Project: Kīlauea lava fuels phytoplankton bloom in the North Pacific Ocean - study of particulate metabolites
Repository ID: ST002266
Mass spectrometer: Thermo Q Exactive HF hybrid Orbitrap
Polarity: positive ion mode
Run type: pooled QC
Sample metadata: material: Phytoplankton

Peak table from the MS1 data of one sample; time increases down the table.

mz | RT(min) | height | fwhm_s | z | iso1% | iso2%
200.4942 | 0.59 | 3.5e6 | 2 | - | - | -
168.5649 | 0.59 | 3.0e6 | 3 | - | - | -
207.4844 | 0.59 | 2.8e6 | 3 | - | - | -
101.0534 | 0.59 | 2.7e6 | 4 | - | - | -
102.9707 | 0.59 | 2.1e6 | 3 | - | - | -
165.0510 | 0.59 | 1.7e6 | 4 | - | - | -
105.0037 | 0.59 | 1.6e6 | 3 | - | - | -
247.9561 | 0.59 | 1.6e6 | 3 | - | - | -
351.4538 | 0.59 | 1.5e6 | 3 | - | - | -
351.9541 | 0.59 | 1.5e6 | 2 | - | - | -
208.0395 | 0.59 | 8.4e5 | 2 | - | - | -
100.0248 | 0.60 | 5.6e7 | 3 | 1 | 2 | 20
124.0413 | 0.60 | 5.5e7 | 3 | 1 | 6 | 6
152.0360 | 0.60 | 3.7e7 | 3 | 1 | 8 | 7
192.0618 | 0.60 | 1.0e7 | 4 | 1 | 10 | 15
169.0458 | 0.60 | 9.2e6 | 3 | 1 | 11 | 15
101.0256 | 0.60 | 8.2e6 | 3 | - | - | -
180.0729 | 0.60 | 6.3e6 | 3 | 2 | 24 | -
130.9976 | 0.60 | 6.3e6 | 3 | - | - | -
340.9446 | 0.60 | 2.9e6 | 3 | - | - | -
226.4750 | 0.60 | 2.8e6 | 3 | - | - | -
271.9723 | 0.60 | 2.7e6 | 3 | - | - | -
267.4529 | 0.60 | 2.6e6 | 2 | - | - | -
262.0496 | 0.60 | 2.6e6 | 3 | - | - | -
91.5429 | 0.60 | 2.6e6 | 3 | - | - | -
149.0081 | 0.60 | 2.4e6 | 3 | - | - | -
131.9963 | 0.60 | 2.2e6 | 3 | - | - | -
287.9659 | 0.60 | 2.1e6 | 2 | - | - | -
165.0160 | 0.60 | 1.9e6 | 3 | - | - | -
338.9295 | 0.60 | 1.9e6 | 3 | - | - | -
134.0005 | 0.60 | 1.8e6 | 3 | - | - | -
268.4515 | 0.60 | 1.5e6 | 3 | - | - | -
293.3027 | 0.60 | 1.5e6 | 2 | - | - | -
156.0143 | 0.60 | 1.5e6 | 3 | - | - | -
352.4531 | 0.60 | 1.3e6 | 2 | - | - | -
242.9773 | 0.60 | 1.2e6 | 3 | - | - | -
188.0618 | 0.60 | 1.2e6 | 4 | - | - | -
359.4425 | 0.60 | 1.1e6 | 3 | - | - | -
109.5609 | 0.60 | 1.1e6 | 3 | - | - | -
281.4504 | 0.60 | 1.1e6 | 3 | - | - | -
265.9666 | 0.60 | 1.0e6 | 4 | - | - | -
348.9329 | 0.60 | 7.1e5 | 3 | - | - | -
123.0405 | 0.61 | 4.3e8 | 3 | 1 | 4 | 15
94.0456 | 0.61 | 1.4e8 | 3 | 1 | 1 | -
154.0134 | 0.61 | 8.3e7 | 3 | 2 | 26 | -
141.0509 | 0.61 | 7.0e7 | 3 | 1 | 4 | 16
163.0187 | 0.61 | 6.6e7 | 3 | 2 | 28 | -
164.0668 | 0.61 | 5.7e7 | 3 | 1 | 3 | 17
174.5267 | 0.61 | 4.6e7 | 3 | 2 | 30 | -
102.0343 | 0.61 | 4.4e7 | 3 | - | - | -
162.0022 | 0.61 | 4.1e7 | 3 | 2 | 15 | -
151.5107 | 0.61 | 2.9e7 | 3 | 2 | 26 | -
95.0443 | 0.61 | 2.8e7 | 3 | - | - | -
97.9918 | 0.61 | 2.7e7 | 3 | - | - | -
171.0075 | 0.61 | 2.6e7 | 3 | 2 | 17 | -
142.5055 | 0.61 | 2.5e7 | 3 | - | - | -
155.0121 | 0.61 | 2.3e7 | 3 | 2 | 15 | -
150.4943 | 0.61 | 2.2e7 | 3 | 2 | 13 | -
164.0173 | 0.61 | 2.0e7 | 3 | 2 | 15 | -
159.4995 | 0.61 | 1.8e7 | 3 | 2 | 13 | -
94.5460 | 0.61 | 1.8e7 | 3 | - | - | -
90.5264 | 0.61 | 1.5e7 | 3 | - | - | -
175.5253 | 0.61 | 1.4e7 | 3 | 2 | 22 | -
172.0240 | 0.61 | 1.3e7 | 3 | 2 | 29 | -
236.9847 | 0.61 | 1.3e7 | 3 | 2 | 40 | -
139.0179 | 0.61 | 1.3e7 | 3 | - | - | -
143.0051 | 0.61 | 9.8e6 | 5 | - | - | -
94.5472 | 0.61 | 9.3e6 | 3 | - | - | -
118.0352 | 0.61 | 9.3e6 | 3 | 1 | 13 | 23
138.9863 | 0.61 | 9.2e6 | 3 | - | - | -
244.9734 | 0.61 | 9.0e6 | 3 | 2 | 38 | -
152.5094 | 0.61 | 8.5e6 | 3 | 2 | 15 | -
142.0517 | 0.61 | 8.4e6 | 3 | 1 | 13 | -
140.0027 | 0.61 | 7.9e6 | 3 | - | - | -
160.5160 | 0.61 | 7.5e6 | 3 | - | - | -
143.5042 | 0.61 | 7.2e6 | 3 | - | - | -
165.0673 | 0.61 | 6.2e6 | 3 | - | - | -
133.5002 | 0.61 | 6.1e6 | 3 | - | - | -
270.9721 | 0.61 | 6.1e6 | 3 | - | - | -
288.9825 | 0.61 | 5.8e6 | 4 | 1 | 30 | 31
111.0394 | 0.61 | 5.8e6 | 3 | - | - | -
141.4889 | 0.61 | 5.8e6 | 3 | - | - | -
103.0508 | 0.61 | 5.4e6 | 3 | - | - | -
233.4654 | 0.61 | 5.4e6 | 3 | 2 | 36 | -
172.0061 | 0.61 | 5.4e6 | 3 | - | - | -
225.4765 | 0.61 | 5.3e6 | 3 | 2 | 31 | -
305.9582 | 0.61 | 5.2e6 | 3 | 2 | 59 | -
313.9469 | 0.61 | 5.0e6 | 3 | 2 | 45 | -
179.9811 | 0.61 | 4.9e6 | 3 | - | - | -
325.4550 | 0.61 | 4.1e6 | 3 | 2 | 52 | -
306.9570 | 0.61 | 4.0e6 | 3 | 2 | 46 | -
173.0226 | 0.61 | 3.9e6 | 4 | - | - | -
158.4830 | 0.61 | 3.9e6 | 3 | - | - | -
102.5359 | 0.61 | 3.8e6 | 3 | - | - | -
234.4819 | 0.61 | 3.6e6 | 3 | 2 | 43 | -
224.4599 | 0.61 | 3.6e6 | 3 | - | - | -
230.9759 | 0.61 | 3.5e6 | 3 | - | - | -
297.9517 | 0.61 | 3.3e6 | 3 | 2 | 40 | -
168.5048 | 0.61 | 3.3e6 | 3 | - | - | -
242.4839 | 0.61 | 3.3e6 | 3 | - | - | -
305.9406 | 0.61 | 3.3e6 | 3 | 2 | 37 | -
222.9872 | 0.61 | 3.2e6 | 3 | 2 | 44 | -
160.4981 | 0.61 | 3.1e6 | 3 | - | - | -
195.0401 | 0.61 | 3.1e6 | 3 | - | - | -
373.9152 | 0.61 | 3.0e6 | 2 | - | - | -
95.5460 | 0.61 | 3.0e6 | 3 | - | - | -
234.4951 | 0.61 | 3.0e6 | 3 | - | - | -
183.5141 | 0.61 | 3.0e6 | 3 | - | - | -
286.9500 | 0.61 | 3.0e6 | 4 | - | - | -
311.4575 | 0.61 | 3.0e6 | 2 | 2 | 48 | -
127.4784 | 0.61 | 2.9e6 | 3 | - | - | -
296.9529 | 0.61 | 2.8e6 | 3 | - | - | -
136.4836 | 0.61 | 2.8e6 | 3 | - | - | -
332.6040 | 0.61 | 2.6e6 | 2 | 3 | 95 | -
314.9458 | 0.61 | 2.5e6 | 3 | 2 | 38 | -
140.5032 | 0.61 | 2.5e6 | 3 | - | - | -
331.9381 | 0.61 | 2.5e6 | 3 | 3 | 91 | -
257.4977 | 0.61 | 2.5e6 | 3 | - | - | -
272.9692 | 0.61 | 2.4e6 | 3 | - | - | -
122.5474 | 0.61 | 2.4e6 | 3 | - | - | -
252.9621 | 0.61 | 2.4e6 | 3 | - | - | -
303.4687 | 0.61 | 2.4e6 | 3 | 2 | 40 | -
293.4336 | 0.61 | 2.4e6 | 3 | - | - | -
297.4534 | 0.61 | 2.3e6 | 3 | - | - | -
291.9605 | 0.61 | 2.3e6 | 3 | - | - | -
197.0062 | 0.61 | 2.3e6 | 3 | 2 | 39 | -
116.0022 | 0.61 | 2.3e6 | 3 | - | - | -
378.4339 | 0.61 | 2.2e6 | 2 | - | - | -
156.0107 | 0.61 | 2.2e6 | 3 | - | - | -
129.9812 | 0.61 | 2.2e6 | 3 | - | - | -
321.9362 | 0.61 | 2.1e6 | 3 | - | - | -
223.9853 | 0.61 | 2.1e6 | 2 | - | - | -
290.9441 | 0.61 | 2.0e6 | 3 | - | - | -
364.9104 | 0.61 | 2.0e6 | 2 | - | - | -
99.5316 | 0.61 | 2.0e6 | 3 | - | - | -
134.4989 | 0.61 | 1.9e6 | 3 | - | - | -
337.2638 | 0.61 | 1.9e6 | 2 | - | - | -
436.9145 | 0.61 | 1.9e6 | 3 | - | - | -
374.9146 | 0.61 | 1.9e6 | 2 | - | - | -
165.5082 | 0.61 | 1.8e6 | 3 | - | - | -
492.3619 | 0.61 | 1.8e6 | 3 | - | - | -
292.9592 | 0.61 | 1.7e6 | 3 | - | - | -
445.3920 | 0.61 | 1.7e6 | 2 | - | - | -
156.9968 | 0.61 | 1.7e6 | 3 | - | - | -
131.4979 | 0.61 | 1.7e6 | 3 | - | - | -
356.9220 | 0.61 | 1.6e6 | 3 | - | - | -
366.9258 | 0.61 | 1.6e6 | 2 | - | - | -
185.4981 | 0.61 | 1.6e6 | 3 | - | - | -
216.4711 | 0.61 | 1.6e6 | 3 | - | - | -
286.4438 | 0.61 | 1.6e6 | 2 | - | - | -
426.8941 | 0.61 | 1.5e6 | 2 | - | - | -
424.8960 | 0.61 | 1.5e6 | 3 | - | - | -
257.9985 | 0.61 | 1.5e6 | 2 | - | - | -
285.4448 | 0.61 | 1.5e6 | 3 | - | - | -
431.9355 | 0.61 | 1.4e6 | 3 | - | - | -
294.9634 | 0.61 | 1.4e6 | 4 | - | - | -
139.9849 | 0.61 | 1.4e6 | 3 | - | - | -
91.0280 | 0.61 | 1.3e6 | 3 | - | - | -
102.5275 | 0.61 | 1.3e6 | 3 | - | - | -
502.8702 | 0.61 | 1.3e6 | 2 | - | - | -
311.9983 | 0.61 | 1.3e6 | 3 | - | - | -
185.0050 | 0.61 | 1.3e6 | 3 | - | - | -
314.9767 | 0.61 | 1.2e6 | 2 | - | - | -
408.9193 | 0.61 | 1.2e6 | 3 | - | - | -
104.0306 | 0.61 | 1.2e6 | 4 | - | - | -
294.4638 | 0.61 | 1.2e6 | 3 | - | - | -
258.4964 | 0.61 | 1.2e6 | 2 | - | - | -
294.4324 | 0.61 | 1.2e6 | 2 | - | - | -
104.9083 | 0.61 | 1.2e6 | 2 | - | - | -
176.5240 | 0.61 | 1.1e6 | 3 | - | - | -
350.9118 | 0.61 | 1.1e6 | 2 | - | - | -
178.0147 | 0.61 | 1.1e6 | 3 | - | - | -
173.9903 | 0.61 | 9.7e5 | 2 | - | - | -
433.9328 | 0.61 | 9.3e5 | 3 | - | - | -
229.9460 | 0.61 | 9.3e5 | 3 | - | - | -
121.9923 | 0.61 | 9.3e5 | 3 | - | - | -
327.9760 | 0.61 | 9.2e5 | 2 | - | - | -
128.4949 | 0.61 | 9.0e5 | 2 | - | - | -
104.0495 | 0.61 | 8.6e5 | 3 | - | - | -
135.4670 | 0.61 | 8.5e5 | 2 | - | - | -
217.4702 | 0.61 | 7.9e5 | 2 | - | - | -
202.9971 | 0.62 | 5.4e7 | 3 | 1 | 10 | 16
244.0237 | 0.62 | 1.9e7 | 3 | 1 | 12 | 17
182.5155 | 0.62 | 1.6e7 | 3 | 2 | 20 | -
218.9748 | 0.62 | 1.1e7 | 3 | - | - | -
183.5320 | 0.62 | 1.1e7 | 3 | - | - | -
147.9915 | 0.62 | 7.4e6 | 3 | - | - | -
169.9910 | 0.62 | 5.8e6 | 3 | - | - | -
245.9899 | 0.62 | 5.3e6 | 3 | 2 | 47 | -
304.9417 | 0.62 | 5.3e6 | 3 | 2 | 41 | -
237.9829 | 0.62 | 5.1e6 | 3 | 2 | 33 | -
197.9918 | 0.62 | 4.3e6 | 3 | - | - | -
180.0127 | 0.62 | 4.1e6 | 3 | - | - | -
317.4663 | 0.62 | 3.8e6 | 3 | 2 | 61 | -
312.9303 | 0.62 | 3.3e6 | 2 | - | - | -
178.9963 | 0.62 | 3.2e6 | 2 | - | - | -
195.9587 | 0.62 | 3.2e6 | 3 | - | - | -
245.9718 | 0.62 | 3.1e6 | 3 | - | - | -
318.4652 | 0.62 | 3.0e6 | 3 | - | - | -
184.5305 | 0.62 | 2.9e6 | 3 | - | - | -
386.4226 | 0.62 | 2.7e6 | 2 | - | - | -
326.4537 | 0.62 | 2.7e6 | 3 | - | - | -
177.0162 | 0.62 | 2.6e6 | 3 | - | - | -
385.4235 | 0.62 | 2.6e6 | 3 | - | - | -
322.9341 | 0.62 | 2.6e6 | 3 | - | - | -
253.9787 | 0.62 | 2.5e6 | 3 | 2 | 34 | -
250.4726 | 0.62 | 2.4e6 | 2 | - | - | -
246.9883 | 0.62 | 2.4e6 | 3 | 2 | 45 | -
234.4638 | 0.62 | 2.3e6 | 3 | - | - | -
161.5147 | 0.62 | 2.2e6 | 3 | - | - | -
146.9751 | 0.62 | 2.0e6 | 3 | - | - | -
304.4678 | 0.62 | 2.0e6 | 2 | - | - | -
446.3917 | 0.62 | 2.0e6 | 2 | - | - | -
111.5327 | 0.62 | 2.0e6 | 3 | - | - | -
167.4884 | 0.62 | 1.9e6 | 3 | - | - | -
235.4803 | 0.62 | 1.9e6 | 2 | - | - | -
367.3997 | 0.62 | 1.9e6 | 2 | - | - | -
242.4707 | 0.62 | 1.9e6 | 2 | - | - | -
302.4390 | 0.62 | 1.9e6 | 2 | - | - | -
333.4437 | 0.62 | 1.8e6 | 2 | - | - | -
265.4866 | 0.62 | 1.8e6 | 3 | - | - | -
377.4345 | 0.62 | 1.8e6 | 2 | 2 | 68 | -
155.9803 | 0.62 | 1.6e6 | 3 | - | - | -
211.4792 | 0.62 | 1.6e6 | 3 | - | - | -
302.4518 | 0.62 | 1.6e6 | 2 | - | - | -
213.9690 | 0.62 | 1.6e6 | 3 | - | - | -
238.9647 | 0.62 | 1.6e6 | 2 | - | - | -
231.9742 | 0.62 | 1.5e6 | 2 | - | - | -
225.4583 | 0.62 | 1.5e6 | 3 | - | - | -
195.5407 | 0.62 | 1.5e6 | 3 | - | - | -
312.4562 | 0.62 | 1.5e6 | 2 | - | - | -
434.8826 | 0.62 | 1.5e6 | 3 | - | - | -
243.5005 | 0.62 | 1.5e6 | 2 | - | - | -
313.9298 | 0.62 | 1.4e6 | 3 | - | - | -
365.9265 | 0.62 | 1.4e6 | 2 | - | - | -
173.4970 | 0.62 | 1.4e6 | 3 | - | - | -
324.9317 | 0.62 | 1.4e6 | 3 | - | - | -
221.9575 | 0.62 | 1.4e6 | 3 | - | - | -
299.9500 | 0.62 | 1.3e6 | 2 | - | - | -
221.9704 | 0.62 | 1.3e6 | 3 | - | - | -
148.9902 | 0.62 | 1.3e6 | 3 | - | - | -
301.4225 | 0.62 | 1.2e6 | 3 | - | - | -
372.4259 | 0.62 | 1.2e6 | 3 | - | - | -
241.4542 | 0.62 | 1.2e6 | 2 | - | - | -
112.9872 | 0.62 | 1.2e6 | 3 | - | - | -
181.9788 | 0.62 | 1.2e6 | 3 | - | - | -
238.9813 | 0.62 | 1.1e6 | 3 | - | - | -
254.9773 | 0.62 | 1.1e6 | 2 | - | - | -
235.4935 | 0.62 | 1.0e6 | 3 | - | - | -
177.9478 | 0.62 | 1.0e6 | 4 | - | - | -
148.4921 | 0.62 | 1.0e6 | 3 | - | - | -
206.0115 | 0.62 | 9.7e5 | 2 | - | - | -
139.4867 | 0.62 | 9.3e5 | 2 | - | - | -
263.9336 | 0.62 | 8.8e5 | 4 | - | - | -
221.0077 | 0.63 | 1.8e7 | 3 | 1 | 12 | 14
260.0013 | 0.63 | 4.8e6 | 3 | - | - | -
191.5208 | 0.63 | 2.9e6 | 3 | - | - | -
231.9923 | 0.63 | 1.7e6 | 2 | - | - | -
229.9581 | 0.64 | 1.7e7 | 2 | - | - | -
164.9205 | 0.64 | 1.6e7 | 2 | - | - | -
316.9776 | 0.64 | 7.2e6 | 4 | 1 | 27 | 30
251.9399 | 0.64 | 4.4e6 | 2 | - | - | -
332.9551 | 0.64 | 3.0e6 | 4 | - | - | -
293.9611 | 0.64 | 2.3e6 | 4 | - | - | -
236.0715 | 0.64 | 2.1e6 | 2 | - | - | -
309.9389 | 0.64 | 1.4e6 | 4 | - | - | -
141.0064 | 0.65 | 2.2e7 | 3 | - | - | -
159.0169 | 0.65 | 1.7e7 | 2 | 1 | 11 | 46
184.0316 | 0.65 | 7.2e6 | 5 | - | - | -
228.9239 | 0.65 | 3.8e6 | 2 | - | - | -
314.7790 | 0.69 | 1.8e7 | 3 | - | - | -
372.7378 | 0.69 | 1.4e7 | 3 | - | - | -
316.7762 | 0.69 | 1.2e7 | 3 | - | - | -
374.7348 | 0.69 | 1.1e7 | 3 | - | - | -
312.7820 | 0.69 | 1.1e7 | 3 | - | - | -
432.6935 | 0.69 | 1.1e7 | 3 | - | - | -
430.6964 | 0.69 | 1.1e7 | 3 | - | - | -
141.0063 | 0.69 | 7.6e6 | 3 | 1 | 13 | 45
292.7846 | 0.69 | 7.5e6 | 2 | 1 | 11 | 69
490.6521 | 0.69 | 7.3e6 | 2 | - | - | -
370.7407 | 0.69 | 6.9e6 | 3 | - | - | -
488.6552 | 0.69 | 6.8e6 | 2 | - | - | -
182.0328 | 0.69 | 6.6e6 | 3 | - | - | -
350.7432 | 0.69 | 6.4e6 | 2 | - | - | -
352.7403 | 0.69 | 5.9e6 | 2 | 1 | 11 | 48
434.6905 | 0.69 | 5.7e6 | 2 | - | - | -
548.6104 | 0.69 | 5.1e6 | 2 | - | - | -
428.6994 | 0.69 | 4.8e6 | 3 | - | - | -
376.7319 | 0.69 | 4.6e6 | 3 | - | - | -
110.0090 | 0.69 | 4.5e6 | 15 | - | - | -
492.6488 | 0.69 | 4.4e6 | 2 | - | - | -
290.7875 | 0.69 | 4.3e6 | 2 | 1 | 11 | -
606.5688 | 0.69 | 4.2e6 | 2 | - | - | -
318.7733 | 0.69 | 4.1e6 | 3 | - | - | -
410.6990 | 0.69 | 4.0e6 | 2 | - | - | -
546.6132 | 0.69 | 3.8e6 | 2 | - | - | -
550.6068 | 0.69 | 3.8e6 | 2 | - | - | -
234.8261 | 0.69 | 3.8e6 | 3 | - | - | -
408.7019 | 0.69 | 3.7e6 | 2 | - | - | -
526.6162 | 0.69 | 3.4e6 | 2 | - | - | -
608.5653 | 0.69 | 3.2e6 | 2 | - | - | -
468.6578 | 0.69 | 3.1e6 | 2 | - | - | -
184.0301 | 0.69 | 3.1e6 | 3 | - | - | -
348.7462 | 0.69 | 3.0e6 | 2 | - | - | -
486.6578 | 0.69 | 2.9e6 | 2 | - | - | -
232.8290 | 0.69 | 2.9e6 | 3 | - | - | -
604.5717 | 0.69 | 2.9e6 | 2 | - | - | -
664.5282 | 0.69 | 2.6e6 | 2 | - | - | -
466.6606 | 0.69 | 2.6e6 | 2 | - | - | -
528.6130 | 0.69 | 2.5e6 | 3 | - | - | -
524.6190 | 0.69 | 2.5e6 | 2 | - | - | -
412.6960 | 0.69 | 2.4e6 | 2 | - | - | -
388.7118 | 0.69 | 2.4e6 | 2 | - | - | -
275.8526 | 0.69 | 2.4e6 | 3 | - | - | -
117.9907 | 0.69 | 2.3e6 | 10 | - | - | -
666.5246 | 0.69 | 2.3e6 | 2 | - | - | -
236.8232 | 0.69 | 2.1e6 | 3 | - | - | -
446.6707 | 0.69 | 2.1e6 | 2 | - | - | -
296.7788 | 0.69 | 2.0e6 | 2 | - | - | -
782.4423 | 0.69 | 2.0e6 | 2 | - | - | -
470.6549 | 0.69 | 2.0e6 | 2 | - | - | -
780.4455 | 0.69 | 1.9e6 | 2 | - | - | -
390.7085 | 0.69 | 1.9e6 | 3 | - | - | -
448.6677 | 0.69 | 1.9e6 | 3 | - | - | -
494.6458 | 0.69 | 1.9e6 | 2 | - | - | -
217.8941 | 0.69 | 1.9e6 | 3 | - | - | -
784.4386 | 0.69 | 1.9e6 | 2 | - | - | -
198.9649 | 0.69 | 1.8e6 | 3 | - | - | -
176.8676 | 0.69 | 1.8e6 | 3 | - | - | -
436.6874 | 0.69 | 1.8e6 | 2 | - | - | -
215.8970 | 0.69 | 1.7e6 | 3 | - | - | -
552.6029 | 0.69 | 1.7e6 | 2 | - | - | -
366.7198 | 0.69 | 1.7e6 | 2 | - | - | -
506.6259 | 0.69 | 1.6e6 | 2 | - | - | -
273.8555 | 0.69 | 1.6e6 | 2 | - | - | -
368.7165 | 0.69 | 1.6e6 | 2 | - | - | -
277.8498 | 0.69 | 1.5e6 | 3 | - | - | -
406.7050 | 0.69 | 1.5e6 | 2 | - | - | -
174.8705 | 0.69 | 1.5e6 | 3 | - | - | -
308.7618 | 0.69 | 1.5e6 | 3 | - | - | -
424.6779 | 0.69 | 1.5e6 | 3 | - | - | -
426.6753 | 0.69 | 1.4e6 | 3 | - | - | -
542.5924 | 0.69 | 1.4e6 | 3 | - | - | -
644.5297 | 0.69 | 1.4e6 | 3 | - | - | -
200.9621 | 0.69 | 1.4e6 | 3 | - | - | -
544.6164 | 0.69 | 1.4e6 | 3 | - | - | -
504.6290 | 0.69 | 1.4e6 | 2 | - | - | -
157.9384 | 0.69 | 1.3e6 | 3 | - | - | -
484.6340 | 0.69 | 1.3e6 | 3 | - | - | -
530.6098 | 0.69 | 1.3e6 | 3 | - | - | -
250.8041 | 0.69 | 1.3e6 | 3 | - | - | -
175.9490 | 0.69 | 1.2e6 | 3 | - | - | -
310.7586 | 0.69 | 1.2e6 | 2 | - | - | -
450.6649 | 0.69 | 1.2e6 | 3 | - | - | -
248.8070 | 0.69 | 1.1e6 | 2 | - | - | -
582.5772 | 0.69 | 1.1e6 | 3 | - | - | -
306.7652 | 0.69 | 1.1e6 | 6 | - | - | -
472.6520 | 0.69 | 1.1e6 | 3 | - | - | -
177.9461 | 0.69 | 1.1e6 | 3 | - | - | -
482.6372 | 0.69 | 1.0e6 | 4 | - | - | -
159.9356 | 0.69 | 1.0e6 | 3 | - | - | -
544.5890 | 0.69 | 9.7e5 | 3 | - | - | -
464.6634 | 0.69 | 9.6e5 | 3 | - | - | -
252.8365 | 0.69 | 9.4e5 | 7 | - | - | -
194.8783 | 0.69 | 9.1e5 | 9 | - | - | -
192.8812 | 0.69 | 8.7e5 | 8 | - | - | -
190.8481 | 0.69 | 8.3e5 | 8 | - | - | -
192.8453 | 0.69 | 8.1e5 | 9 | - | - | -
112.0065 | 0.69 | 8.0e5 | 12 | - | - | -
252.8011 | 0.69 | 8.0e5 | 6 | - | - | -
233.8717 | 0.69 | 7.5e5 | 9 | - | - | -
522.6219 | 0.69 | 7.3e5 | 2 | - | - | -
178.8647 | 0.69 | 7.0e5 | 7 | - | - | -
151.0352 | 0.70 | 3.4e7 | 13 | 1 | 3 | 14
256.8205 | 0.70 | 3.0e7 | 2 | - | - | -
254.8235 | 0.70 | 2.3e7 | 2 | - | - | -
258.8176 | 0.70 | 1.4e7 | 2 | - | - | -
196.8650 | 0.70 | 1.3e7 | 2 | - | - | -
198.8620 | 0.70 | 1.3e7 | 3 | - | - | -
138.9064 | 0.70 | 1.2e7 | 3 | - | - | -
128.0194 | 0.70 | 1.2e7 | 18 | 1 | 3 | 14
140.9034 | 0.70 | 8.8e6 | 3 | - | - | -
96.9222 | 0.70 | 6.5e6 | 3 | - | - | -
440.7254 | 0.70 | 6.4e6 | 3 | - | - | -
302.8135 | 0.70 | 4.8e6 | 4 | 1 | 11 | 52
500.6809 | 0.70 | 4.4e6 | 3 | - | - | -
498.6841 | 0.70 | 4.2e6 | 3 | - | - | -
200.8590 | 0.70 | 4.2e6 | 2 | - | - | -
360.7721 | 0.70 | 4.1e6 | 4 | - | - | -
272.7945 | 0.70 | 3.2e6 | 2 | - | - | -
300.8165 | 0.70 | 3.1e6 | 4 | 1 | 13 | -
558.6392 | 0.70 | 3.1e6 | 3 | - | - | -
260.8147 | 0.70 | 3.1e6 | 2 | - | - | -
362.7693 | 0.70 | 3.0e6 | 4 | - | - | -
418.7307 | 0.70 | 2.9e6 | 4 | - | - | -
556.6425 | 0.70 | 2.8e6 | 3 | - | - | -
358.7750 | 0.70 | 2.7e6 | 3 | - | - | -
420.7279 | 0.70 | 2.7e6 | 4 | - | - | -
478.6866 | 0.70 | 2.6e6 | 3 | - | - | -
270.7974 | 0.70 | 2.4e6 | 2 | - | - | -
